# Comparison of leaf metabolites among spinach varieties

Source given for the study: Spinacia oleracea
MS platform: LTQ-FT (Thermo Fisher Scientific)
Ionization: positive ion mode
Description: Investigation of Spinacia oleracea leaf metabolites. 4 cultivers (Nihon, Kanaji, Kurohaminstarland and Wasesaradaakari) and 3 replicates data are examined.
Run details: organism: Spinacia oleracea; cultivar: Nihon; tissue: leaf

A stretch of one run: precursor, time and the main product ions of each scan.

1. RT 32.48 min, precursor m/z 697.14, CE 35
345.02 / 100
353.07 / 15
330.07 / 15
260.09 / 9
335.02 / 3
299.08 / 2

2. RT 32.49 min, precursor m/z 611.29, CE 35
450.21 / 100
399.27 / 81
449.21 / 71
398.25 / 60
397.26 / 38
579.37 / 35
448.21 / 25
195.13 / 13
438.27 / 12
367.25 / 11
366.25 / 10
436.36 / 9
437.21 / 8
196.22 / 8
370.18 / 8
578.51 / 8
368.21 / 7
236.14 / 7
237.22 / 6
594.20 / 5
593.24 / 5
369.13 / 4
197.22 / 4
365.24 / 4
174.29 / 3
577.45 / 3
350.32 / 3
435.19 / 2

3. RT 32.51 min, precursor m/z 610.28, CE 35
449.23 / 100
398.30 / 93
448.20 / 60
397.23 / 56
578.25 / 35
195.15 / 13
366.31 / 13
437.17 / 11
368.05 / 10
369.26 / 10
365.18 / 8
577.29 / 8
436.21 / 7
236.28 / 7
196.24 / 5
592.27 / 4
237.22 / 3
337.32 / 3
593.30 / 3
224.35 / 2
174.25 / 2
435.26 / 2
434.14 / 2
349.24 / 2

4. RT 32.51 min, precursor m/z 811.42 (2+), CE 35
736.75 / 100
680.51 / 39
737.45 / 27
788.49 / 22
666.41 / 19
679.91 / 17
1165.54 / 16
722.97 / 16
793.70 / 12
1164.60 / 9
1222.52 / 7
1066.50 / 7
1166.57 / 5
728.04 / 4
1221.74 / 4
308.20 / 4
1067.40 / 3
1065.53 / 3
995.44 / 3
681.43 / 3
1223.48 / 2
994.43 / 2
794.57 / 2

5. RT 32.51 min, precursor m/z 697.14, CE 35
345.04 / 100
330.17 / 15
353.12 / 13
260.13 / 9

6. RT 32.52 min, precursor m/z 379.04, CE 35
310.97 / 100
310.00 / 31

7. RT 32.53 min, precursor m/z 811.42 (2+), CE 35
736.73 / 100
680.20 / 64
737.39 / 44
788.50 / 27
1165.55 / 20
666.17 / 17
680.96 / 17
722.75 / 16
793.71 / 10
1166.50 / 10
1222.58 / 9
1066.49 / 9
1164.72 / 9
723.42 / 7
727.80 / 6
666.89 / 5
1221.43 / 5
728.47 / 4
1065.41 / 4
995.39 / 4
794.43 / 3
671.41 / 3
308.25 / 3
801.88 / 3
994.44 / 3
1067.50 / 3
456.30 / 3
1359.67 / 2

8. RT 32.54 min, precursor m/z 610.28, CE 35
398.27 / 100
449.20 / 99
448.19 / 53
397.20 / 50
578.34 / 41
195.20 / 17
366.34 / 16
369.28 / 10
437.11 / 10
368.27 / 9
365.40 / 8
436.15 / 7
236.18 / 6
196.18 / 5
592.19 / 4
593.28 / 4
237.12 / 3
354.41 / 3
337.23 / 3
175.16 / 3
399.28 / 2
405.19 / 2
414.27 / 2
380.22 / 2
381.35 / 2
435.28 / 2
174.22 / 2
224.27 / 2

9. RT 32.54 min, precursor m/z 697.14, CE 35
345.06 / 100
353.06 / 14
330.08 / 13
260.08 / 9
299.10 / 3
329.24 / 2

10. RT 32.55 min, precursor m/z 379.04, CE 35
310.96 / 100
310.00 / 30

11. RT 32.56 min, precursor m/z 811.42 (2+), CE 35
736.74 / 100
680.22 / 58
737.38 / 28
788.48 / 22
1165.56 / 21
722.96 / 18
666.34 / 17
680.95 / 16
1164.53 / 10
1222.57 / 9
793.58 / 9
728.49 / 8
1166.61 / 7
1066.52 / 6
1065.52 / 5
995.50 / 5
1221.64 / 5
727.75 / 5
737.99 / 4
802.03 / 4
667.01 / 4
1223.60 / 3
994.47 / 3
794.57 / 2
780.49 / 2
1359.65 / 2

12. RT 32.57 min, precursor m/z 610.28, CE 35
449.19 / 100
398.22 / 95
448.29 / 56
397.27 / 53
578.15 / 36
366.29 / 11
195.15 / 11
437.20 / 9
369.30 / 8
236.29 / 8
365.33 / 7
368.14 / 7
436.20 / 6
196.14 / 6
592.33 / 5
237.28 / 5
435.43 / 3
381.01 / 3
593.39 / 3
192.22 / 3
337.25 / 2
174.23 / 2

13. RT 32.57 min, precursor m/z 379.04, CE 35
310.96 / 100
310.00 / 34

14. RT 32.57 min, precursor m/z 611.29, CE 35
450.21 / 100
399.28 / 89
449.27 / 86
398.25 / 81
579.26 / 47
397.24 / 44
448.21 / 28
437.18 / 13
367.18 / 13
438.15 / 11
195.21 / 11
366.24 / 10
196.19 / 8
369.36 / 8
436.33 / 8
370.29 / 7
237.28 / 7
368.23 / 6
578.34 / 6
365.24 / 6
236.28 / 6
197.21 / 5
594.26 / 5
593.32 / 5
225.26 / 3
192.08 / 3
561.80 / 3
382.23 / 3

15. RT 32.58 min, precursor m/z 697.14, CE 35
345.11 / 100
330.08 / 14
353.12 / 13
260.16 / 8
299.07 / 2
335.04 / 2

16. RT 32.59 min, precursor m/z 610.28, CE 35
398.20 / 100
449.27 / 96
448.18 / 93
397.18 / 86
578.26 / 35
195.13 / 18
436.13 / 15
577.41 / 14
437.18 / 13
366.14 / 13
368.16 / 13
365.17 / 11
236.14 / 8
369.26 / 7
592.25 / 7
196.20 / 4
593.31 / 4
237.29 / 4
174.19 / 3
404.26 / 3
224.16 / 3
380.23 / 3
192.25 / 2
435.17 / 2
337.33 / 2
349.33 / 2
336.40 / 2
175.18 / 2

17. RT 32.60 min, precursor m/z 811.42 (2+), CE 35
736.72 / 100
680.52 / 39
737.45 / 28
788.47 / 25
679.92 / 22
722.96 / 17
1165.51 / 16
666.25 / 14
1164.51 / 9
793.99 / 9
1222.52 / 8
1066.53 / 6
793.28 / 6
728.02 / 6
1065.41 / 5
1166.52 / 5
681.57 / 3
995.46 / 3
1221.52 / 3
994.26 / 2
456.23 / 2
666.98 / 2

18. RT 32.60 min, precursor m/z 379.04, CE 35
311.04 / 100
310.12 / 43

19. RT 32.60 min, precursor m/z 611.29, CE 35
450.19 / 100
399.21 / 80
449.22 / 74
398.23 / 71
579.27 / 37
397.17 / 34
448.23 / 18
195.10 / 17
367.18 / 14
366.22 / 14
438.17 / 12
370.19 / 11
369.11 / 10
437.15 / 9
196.20 / 8
436.17 / 7
365.12 / 6
368.16 / 5
236.21 / 5
578.21 / 5
594.20 / 4
237.20 / 4
337.23 / 4
197.09 / 4
593.25 / 4
415.26 / 3
348.20 / 2
238.29 / 2

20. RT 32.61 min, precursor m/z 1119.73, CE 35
957.50 / 100
682.55 / 50
972.42 / 33
560.32 / 30
393.19 / 11

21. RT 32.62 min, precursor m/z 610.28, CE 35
398.22 / 100
449.19 / 100
397.24 / 56
448.18 / 48
578.40 / 28
195.14 / 11
437.20 / 11
436.02 / 10
369.24 / 10
366.23 / 10
196.25 / 8
365.19 / 8
236.24 / 6
368.20 / 6
577.76 / 5
237.29 / 4
592.15 / 4
593.14 / 4
434.30 / 3
381.12 / 3
174.31 / 3
367.59 / 3
337.28 / 2
175.12 / 2

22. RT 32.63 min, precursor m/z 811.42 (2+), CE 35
736.72 / 100
680.30 / 70
737.35 / 37
788.55 / 27
1165.53 / 22
666.23 / 18
723.07 / 16
1164.49 / 10
1222.52 / 9
794.02 / 9
1066.43 / 8
722.46 / 7
1166.50 / 6
727.94 / 5
793.20 / 5
995.48 / 4
666.86 / 4
681.31 / 4
1221.49 / 4
738.02 / 4
802.31 / 4
1065.38 / 3
780.43 / 3
1223.49 / 3
728.68 / 3
308.24 / 2
456.18 / 2
1067.56 / 2

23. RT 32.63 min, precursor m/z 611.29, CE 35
450.18 / 100
449.21 / 81
399.22 / 81
398.24 / 75
397.25 / 42
579.38 / 36
448.23 / 30
578.70 / 18
195.12 / 14
367.17 / 13
438.29 / 13
366.19 / 11
437.28 / 11
369.22 / 10
196.10 / 8
370.27 / 8
236.14 / 8
436.34 / 7
365.29 / 6
237.17 / 6
368.19 / 5
593.23 / 4
435.38 / 4
174.33 / 4
197.05 / 4
348.17 / 3
337.28 / 3
225.18 / 3

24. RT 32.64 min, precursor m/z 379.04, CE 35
311.03 / 100
310.13 / 40

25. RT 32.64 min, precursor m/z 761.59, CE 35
596.66 / 100
504.06 / 79
743.38 / 77
701.18 / 73
694.53 / 69
505.54 / 69
728.94 / 61
483.08 / 61
281.18 / 56
729.57 / 49
478.26 / 47
497.31 / 45
720.11 / 42
369.62 / 39
618.59 / 36
423.13 / 35
620.30 / 30
744.46 / 24
697.59 / 23
411.40 / 23
719.23 / 22
686.95 / 21
631.55 / 20
725.38 / 18
327.69 / 10
396.15 / 10
599.09 / 9
578.15 / 8

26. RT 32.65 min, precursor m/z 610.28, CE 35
449.21 / 100
398.24 / 98
448.26 / 58
397.26 / 56
578.38 / 38
195.19 / 17
366.32 / 11
436.27 / 10
369.21 / 10
437.29 / 10
368.23 / 9
236.16 / 9
365.29 / 9
196.20 / 6
577.25 / 5
237.24 / 5
593.31 / 4
592.34 / 4
349.34 / 4
435.31 / 3
224.25 / 3
174.22 / 3
405.16 / 2
381.24 / 2
561.00 / 2
403.99 / 2

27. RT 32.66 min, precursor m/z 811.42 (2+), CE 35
736.75 / 100
680.44 / 65
788.50 / 31
737.41 / 25
1165.53 / 23
666.23 / 16
722.82 / 15
679.82 / 13
1164.40 / 9
794.22 / 8
1066.44 / 7
1222.61 / 7
1166.57 / 7
1221.83 / 6
793.40 / 6
727.72 / 5
995.45 / 4
723.60 / 4
728.61 / 4
308.20 / 4
671.90 / 4
1223.61 / 3
780.12 / 3
439.33 / 3
1065.43 / 2
456.20 / 2
802.12 / 2
421.18 / 2

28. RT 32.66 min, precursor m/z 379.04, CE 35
310.95 / 100
310.06 / 39

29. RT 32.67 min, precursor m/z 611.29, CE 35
450.28 / 100
399.23 / 78
398.21 / 64
449.23 / 62
579.28 / 45
397.21 / 31
448.30 / 22
195.14 / 15
367.20 / 13
438.28 / 12
437.29 / 11
369.25 / 10
366.18 / 9
578.25 / 8
196.19 / 8
236.30 / 7
593.11 / 6
436.17 / 5
237.19 / 5
197.22 / 5
370.27 / 5
365.23 / 4
337.26 / 4
435.30 / 3
368.13 / 3
562.11 / 3
192.32 / 3
415.28 / 3

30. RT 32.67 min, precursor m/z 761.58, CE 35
599.19 / 100
752.43 / 67
479.25 / 50
312.30 / 44
697.44 / 35
587.79 / 34
486.36 / 33
504.59 / 33
700.34 / 30
360.46 / 30
731.35 / 25
631.11 / 21
439.48 / 20
478.00 / 19
671.11 / 18
270.90 / 18
635.46 / 14
497.39 / 13
485.38 / 13
743.55 / 13
580.45 / 12
548.34 / 9
689.32 / 8
431.24 / 8
679.30 / 8
505.57 / 8
